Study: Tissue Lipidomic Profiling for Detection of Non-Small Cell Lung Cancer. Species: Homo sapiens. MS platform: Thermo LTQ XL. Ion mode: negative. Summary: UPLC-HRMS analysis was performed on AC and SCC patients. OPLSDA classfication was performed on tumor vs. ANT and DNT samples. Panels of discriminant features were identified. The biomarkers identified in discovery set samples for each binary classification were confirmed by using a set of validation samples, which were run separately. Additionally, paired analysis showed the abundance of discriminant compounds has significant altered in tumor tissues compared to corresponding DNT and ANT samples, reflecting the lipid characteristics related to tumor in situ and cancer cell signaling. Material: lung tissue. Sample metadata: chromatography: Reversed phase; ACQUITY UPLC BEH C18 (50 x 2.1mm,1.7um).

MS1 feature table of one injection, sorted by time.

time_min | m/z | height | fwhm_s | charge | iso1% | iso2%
2.00 | 916.5563 | 1.0e5 | 17 | - | - | -
2.00 | 315.0747 | 8.7e4 | 5 | - | - | -
2.00 | 134.0344 | 7.0e4 | 16 | - | - | -
2.00 | 227.0201 | 5.1e4 | 7 | - | - | -
2.00 | 169.9983 | 4.6e4 | 8 | - | - | -
2.02 | 314.0773 | 1.4e5 | 6 | - | - | -
2.02 | 149.0080 | 7.3e4 | 6 | - | - | -
2.04 | 174.9547 | 3.8e5 | 146 | - | - | -
2.04 | 566.3810 | 1.2e5 | 9 | - | - | -
2.04 | 918.5702 | 9.1e4 | 24 | - | - | -
2.04 | 565.3506 | 8.1e4 | 6 | - | - | -
2.04 | 173.0806 | 7.7e4 | 20 | - | - | -
2.04 | 913.5073 | 7.4e4 | 23 | - | - | -
2.06 | 369.3001 | 4.3e5 | 10 | 1 | 27 | -
2.06 | 889.5054 | 3.0e5 | 19 | - | - | -
2.06 | 825.4904 | 2.5e5 | 9 | - | - | -
2.06 | 355.1576 | 2.1e5 | 12 | - | - | -
2.06 | 507.3131 | 2.1e5 | 13 | - | - | -
2.06 | 608.3922 | 1.8e5 | 9 | - | - | -
2.06 | 824.5068 | 1.2e5 | 7 | - | - | -
2.06 | 159.0298 | 1.2e5 | 13 | - | - | -
2.06 | 951.5394 | 6.4e4 | 19 | - | - | -
2.06 | 615.3853 | 6.2e4 | 16 | - | - | -
2.08 | 515.3495 | 5.7e5 | 9 | 1 | 31 | 32
2.08 | 654.3771 | 2.5e5 | 7 | - | - | -
2.08 | 433.1119 | 1.7e5 | 7 | - | - | -
2.08 | 393.3003 | 1.4e5 | 9 | - | - | -
2.08 | 430.1125 | 1.2e5 | 6 | - | - | -
2.08 | 431.1116 | 1.1e5 | 9 | - | - | -
2.10 | 495.3681 | 5.3e5 | 20 | 1 | 36 | -
2.10 | 676.3968 | 5.2e5 | 7 | 1 | 43 | -
2.10 | 419.2559 | 4.4e5 | 9 | - | - | -
2.10 | 838.5215 | 3.8e5 | 9 | 1 | 52 | -
2.10 | 590.3816 | 3.8e5 | 10 | 1 | 34 | -
2.10 | 782.4602 | 3.8e5 | 10 | - | - | -
2.10 | 856.5327 | 3.6e5 | 42 | 1 | 47 | -
2.10 | 632.3924 | 3.3e5 | 8 | 1 | 31 | -
2.10 | 856.4959 | 3.2e5 | 13 | 1 | 36 | -
2.10 | 445.3311 | 3.1e5 | 8 | - | - | -
2.10 | 783.4818 | 2.9e5 | 10 | - | - | -
